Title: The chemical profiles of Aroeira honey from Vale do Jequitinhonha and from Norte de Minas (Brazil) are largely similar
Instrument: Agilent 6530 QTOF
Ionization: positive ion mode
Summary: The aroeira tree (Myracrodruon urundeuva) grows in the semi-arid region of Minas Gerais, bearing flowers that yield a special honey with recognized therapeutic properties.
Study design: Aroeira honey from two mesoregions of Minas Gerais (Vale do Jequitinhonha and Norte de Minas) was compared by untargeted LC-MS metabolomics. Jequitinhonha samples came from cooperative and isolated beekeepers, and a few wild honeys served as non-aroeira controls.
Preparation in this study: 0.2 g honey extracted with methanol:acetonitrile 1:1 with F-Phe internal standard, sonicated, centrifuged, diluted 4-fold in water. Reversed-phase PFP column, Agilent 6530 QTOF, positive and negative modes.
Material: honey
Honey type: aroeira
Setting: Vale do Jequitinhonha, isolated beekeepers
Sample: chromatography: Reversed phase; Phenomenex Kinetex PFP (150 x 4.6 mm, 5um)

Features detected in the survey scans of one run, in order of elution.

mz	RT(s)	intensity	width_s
135.116	649	1.3e3	6
317.118	650	1.4e3	4
150.110	650	9.5e2	5
133.061	650	9.3e2	5
204.888	650	9.0e2	11
347.204	650	2.8e3	15
271.115	650	2.4e3	6
205.121	650	2.1e3	5
111.083	650	1.6e3	6
307.086	650	1.2e3	4
244.124	650	1.2e3	10
170.997	650	1.0e3	14
164.930	650	9.9e2	6
120.906	650	8.5e2	7
245.115	651	2.5e3	5
209.116	651	1.9e3	5
112.955	651	1.5e3	10
313.175	651	1.4e3	15
309.128	651	1.3e3	7
201.122	651	1.2e3	6
153.138	651	9.7e2	19
187.113	651	8.3e2	5
209.113	651	2.0e3	5
239.090	651	1.6e3	11
400.219	651	1.5e3	5
245.081	651	1.2e3	5
194.120	651	1.2e3	8
163.117	651	1.0e3	4
114.066	651	9.3e2	12
271.208	651	8.7e2	6
111.010	652	1.0e3	5
213.044	652	1.0e3	6
289.128	652	8.7e2	6
353.304	653	1.6e3	9
273.177	653	1.4e3	3
303.148	653	1.2e3	4
158.096	653	1.1e3	10
241.141	653	9.1e2	8
352.212	653	3.0e3	4
217.105	653	1.4e3	9
325.213	653	1.1e3	6
371.232	653	8.8e2	11
159.080	653	8.7e2	5
427.100	654	1.4e3	12
279.161	654	1.4e3	9
122.055	654	9.8e2	7
195.102	654	9.3e2	7
215.124	654	8.5e2	4
149.053	654	2.1e3	4
253.104	654	1.3e3	5
241.105	654	1.2e3	7
363.171	654	1.1e3	5
167.106	654	1.0e3	17
194.116	655	9.9e2	4
321.126	655	9.2e2	6
265.024	655	1.5e3	18
261.041	655	1.1e3	7
330.172	655	8.9e2	14
125.986	656	1.6e3	2
257.070	656	1.0e3	6
137.059	656	9.1e2	25
318.165	656	2.4e3	5
293.127	656	2.0e3	4
504.301	656	1.5e3	4
387.156	656	1.1e3	5
483.181	656	8.6e2	4
315.156	657	2.2e3	18
293.131	657	1.8e3	6
326.147	657	1.5e3	6
186.151	657	1.1e3	5
327.145	657	1.0e3	3
289.124	657	9.3e2	9
273.169	657	2.7e3	4
315.159	657	2.1e3	7
217.048	657	9.6e2	7
283.115	657	9.4e2	4
377.180	657	8.8e2	6
263.128	658	2.4e3	5
441.299	658	1.1e3	20
287.144	658	1.1e3	7
335.139	658	1.1e3	5
160.077	658	1.0e3	12
110.073	658	1.0e3	7
283.120	658	9.1e2	5
344.142	658	9.1e2	5
352.097	658	8.8e2	19
325.103	658	2.4e3	3
122.131	658	1.3e3	5
341.265	658	1.2e3	5
133.066	658	1.1e3	9
376.083	658	9.5e2	3
371.166	659	1.4e3	8
305.158	659	1.3e3	22
477.822	659	1.0e3	24
111.091	659	9.6e2	5
239.133	659	9.3e2	6
180.150	659	9.0e2	3
187.086	659	1.2e3	3
165.052	659	1.1e3	5
151.031	659	9.1e2	13
453.345	659	8.6e2	4
429.243	659	8.5e2	15
392.288	659	8.4e2	6
234.147	660	1.7e3	4
201.124	660	1.6e3	21
475.326	660	1.3e3	4
223.065	660	1.0e3	9
321.130	660	2.8e3	7
279.158	660	1.4e3	8
307.110	660	1.2e3	8
353.300	661	1.5e3	5
355.170	661	1.3e3	6
267.117	661	9.5e2	3
163.040	661	9.0e2	12
109.074	661	1.7e3	22
150.127	661	1.5e3	9
144.101	661	1.4e3	9
134.893	661	1.3e3	23
141.959	661	1.1e3	14
125.097	661	9.3e2	3
194.120	661	8.6e2	14
132.102	662	1.2e3	16
247.131	662	1.1e3	7
144.175	662	2.0e3	32
355.175	662	1.3e3	4
159.083	662	9.2e2	3
112.007	662	8.6e2	8
121.086	663	1.2e3	5
352.100	663	8.9e2	9
323.142	663	1.6e3	4
311.139	663	9.6e2	5
245.092	664	2.5e3	4
186.149	664	1.5e3	41
369.061	664	1.4e3	7
351.131	664	9.2e2	2
120.047	664	8.6e2	9
397.140	664	3.1e3	4
160.110	664	9.2e2	8
487.214	664	8.5e2	5
261.044	665	1.3e3	16
163.062	665	8.5e2	7
365.111	665	2.4e3	6
349.181	665	1.1e3	35
335.140	665	1.0e3	4
153.140	665	1.0e3	7
427.100	665	9.6e2	2
315.159	666	1.9e3	7
387.098	666	1.3e3	5
228.067	666	1.0e3	4
134.097	666	9.3e2	15
369.146	666	2.8e3	4
446.798	666	1.2e3	6
281.045	666	1.0e3	5
169.141	666	1.0e3	5
217.105	667	1.5e3	11
305.159	667	1.4e3	2
234.150	667	1.3e3	19
239.090	667	1.0e3	3
162.057	667	9.8e2	12
229.142	668	1.2e3	16
305.099	668	1.1e3	4
347.201	668	9.3e2	15
247.086	668	2.7e3	5
201.081	668	1.6e3	4
133.065	668	1.0e3	8
271.154	668	1.0e3	6
207.033	668	9.5e2	6
331.105	668	9.4e2	4
217.052	668	9.2e2	8
223.098	668	8.8e2	7
186.119	669	1.3e3	8
148.039	669	1.2e3	8
125.096	669	9.3e2	10
299.108	669	9.0e2	6
444.244	669	2.7e3	4
657.367	669	2.2e3	4
287.150	669	1.9e3	12
321.126	669	1.4e3	13
120.045	669	1.3e3	5
305.157	669	9.9e2	9
149.114	669	9.1e2	14
120.907	669	8.7e2	16
153.091	670	1.3e3	9
340.680	670	1.1e3	4
295.164	670	9.5e2	6
548.326	670	9.5e2	4
366.151	670	9.1e2	5
362.220	670	8.8e2	4
215.127	670	1.1e3	4
152.905	670	1.0e3	16
367.148	670	9.4e2	3
151.111	670	8.9e2	5
160.075	670	8.8e2	5
170.997	670	8.5e2	15
261.134	671	1.7e3	4
348.124	671	1.4e3	17
151.113	671	1.2e3	9
104.107	671	1.0e3	9
141.092	671	1.0e3	7
221.078	671	1.5e3	3
141.959	671	1.4e3	15
251.130	671	9.8e2	4
277.178	671	8.6e2	8
249.045	671	8.5e2	6
387.164	672	2.3e3	6
160.991	672	2.2e3	10
165.091	672	2.2e3	5
315.156	672	2.1e3	7
305.064	672	2.0e3	4
483.177	672	1.6e3	5
287.146	672	1.4e3	6
271.115	672	1.2e3	10
111.088	672	9.3e2	3
243.941	672	9.2e2	11
251.089	672	2.5e3	5
308.094	672	1.3e3	3
137.095	672	1.2e3	6
100.933	673	1.5e3	15
182.190	673	1.5e3	8
105.035	673	1.2e3	15
194.860	673	9.2e2	6
924.015	673	9.0e2	11
150.127	673	1.8e3	4
473.827	673	9.9e2	31
137.967	673	9.6e2	5
330.178	673	9.4e2	9
123.117	674	1.5e3	23
309.124	674	1.0e3	10
334.154	674	9.5e2	3
405.171	674	9.2e2	11
233.137	674	8.6e2	6
371.167	674	1.5e3	10
198.128	674	1.4e3	16
255.085	674	9.9e2	6
419.320	674	8.7e2	11
299.139	675	1.3e3	4
313.174	675	1.1e3	9
126.968	675	1.0e3	34
317.120	675	1.0e3	4
321.135	675	9.6e2	4
382.148	675	1.4e3	33
128.952	675	1.4e3	45
121.101	675	1.3e3	5
110.072	675	1.1e3	10
361.142	675	9.7e2	2
144.044	676	2.1e3	4
348.120	676	1.4e3	3
443.800	676	8.6e2	8
116.931	676	1.4e3	19
201.123	677	1.3e3	8
477.824	677	1.3e3	17
133.065	677	1.3e3	10
127.039	677	9.9e2	9
215.125	677	9.7e2	4
446.171	677	9.7e2	10
253.105	677	1.9e3	6
167.108	677	1.3e3	6
211.067	678	1.5e3	5
287.149	678	1.4e3	14
217.106	678	1.4e3	19
307.113	678	9.5e2	13
127.023	678	8.7e2	9
133.049	678	8.5e2	4
348.086	678	1.6e3	12
334.155	678	9.5e2	2
244.944	679	1.4e3	4
227.129	679	1.3e3	4
281.043	679	1.1e3	10
136.073	679	8.9e2	4
361.150	679	8.7e2	22
267.118	679	2.7e3	8
271.153	679	1.5e3	13
201.125	679	1.3e3	16
141.091	679	1.3e3	6
299.108	679	1.2e3	10
135.116	679	9.9e2	21
139.111	679	9.9e2	4
119.087	679	9.7e2	10
204.891	679	8.6e2	10
267.121	680	2.3e3	6
234.147	680	1.1e3	11
370.175	680	1.1e3	3
110.074	680	1.0e3	4
181.124	680	9.5e2	7
124.990	680	8.8e2	13
325.273	680	1.7e3	6
317.115	680	1.4e3	4
133.101	680	1.3e3	13
204.980	680	1.2e3	13
273.221	680	1.1e3	11
163.039	680	9.9e2	4
145.067	680	9.3e2	8
215.132	680	8.9e2	4
362.192	681	3.1e3	4
161.060	681	3.0e3	10
261.045	681	1.9e3	5
279.161	681	1.7e3	8
341.265	681	1.4e3	14
388.160	681	1.3e3	4
153.136	681	1.2e3	7
137.964	681	1.2e3	11
277.179	681	1.2e3	6
177.163	681	9.5e2	3
285.224	681	9.4e2	2
316.160	681	9.2e2	15
134.095	681	9.0e2	4
237.113	681	8.9e2	9
203.105	681	8.4e2	3
579.293	681	1.6e3	4
348.127	681	1.3e3	6
379.282	681	1.2e3	8
105.034	681	1.2e3	20
371.317	681	1.1e3	8
233.135	681	9.9e2	8
179.070	682	1.9e3	6
359.183	682	9.9e2	4
297.129	682	9.7e2	9
273.222	682	9.6e2	7
271.204	682	9.6e2	25
251.125	682	8.6e2	9
348.084	682	1.7e3	15
348.121	682	1.6e3	5
350.102	682	1.3e3	10
299.160	682	1.1e3	8
221.118	682	1.0e3	10
349.181	682	9.9e2	6
365.153	682	9.5e2	5
231.068	683	2.3e3	5
313.177	683	1.7e3	10
330.176	683	1.3e3	6
425.216	683	1.3e3	17
134.894	683	1.0e3	12
218.030	683	9.0e2	4
597.309	683	2.9e3	4
387.160	683	2.3e3	4
220.027	683	1.9e3	4
191.001	683	1.8e3	3
483.170	683	1.7e3	5
223.028	683	1.3e3	3
232.065	683	1.3e3	5
324.972	683	1.2e3	4
211.062	683	1.1e3	4
307.109	683	1.1e3	6
259.201	683	1.1e3	5
240.995	683	1.0e3	5
117.991	683	9.9e2	5
467.192	683	9.3e2	4
375.150	684	2.7e3	3
210.969	684	2.6e3	4
217.035	684	2.5e3	5
537.144	684	2.5e3	3
225.017	684	2.3e3	4
193.017	684	2.3e3	4
387.055	684	1.9e3	4
108.057	684	1.9e3	5
107.050	684	1.4e3	5
207.031	684	1.2e3	22
455.031	684	1.2e3	4
287.146	684	1.1e3	12
287.016	684	1.1e3	4
575.092	684	8.6e2	3
193.120	684	3.1e3	4
255.119	684	2.9e3	5
375.145	684	2.7e3	5
264.053	684	2.6e3	5
367.143	684	2.4e3	5
221.067	684	2.0e3	5
109.073	684	2.0e3	3
363.115	684	1.9e3	10
177.994	684	1.8e3	4
262.976	684	1.7e3	5
179.000	684	1.7e3	4
385.078	684	1.7e3	5
239.090	684	1.6e3	10
365.111	684	1.5e3	15
209.008	684	1.5e3	4
250.077	684	1.4e3	4
427.101	684	1.2e3	6
227.014	684	1.2e3	5
213.041	684	1.1e3	6
309.204	684	1.1e3	5
242.990	684	1.1e3	4
252.061	684	1.0e3	3
161.027	684	9.0e2	3
339.150	684	9.0e2	6
321.094	684	8.4e2	6
341.266	685	1.9e3	13
331.106	685	1.5e3	5
235.096	685	1.2e3	7
377.089	685	1.2e3	3
361.141	685	1.1e3	5
305.155	685	1.1e3	8
194.119	685	1.1e3	10
295.118	685	1.0e3	5
223.063	685	1.0e3	6
488.270	685	1.8e3	4
167.034	685	1.5e3	38
111.089	685	1.2e3	17
253.102	685	1.1e3	3
384.191	685	1.1e3	5
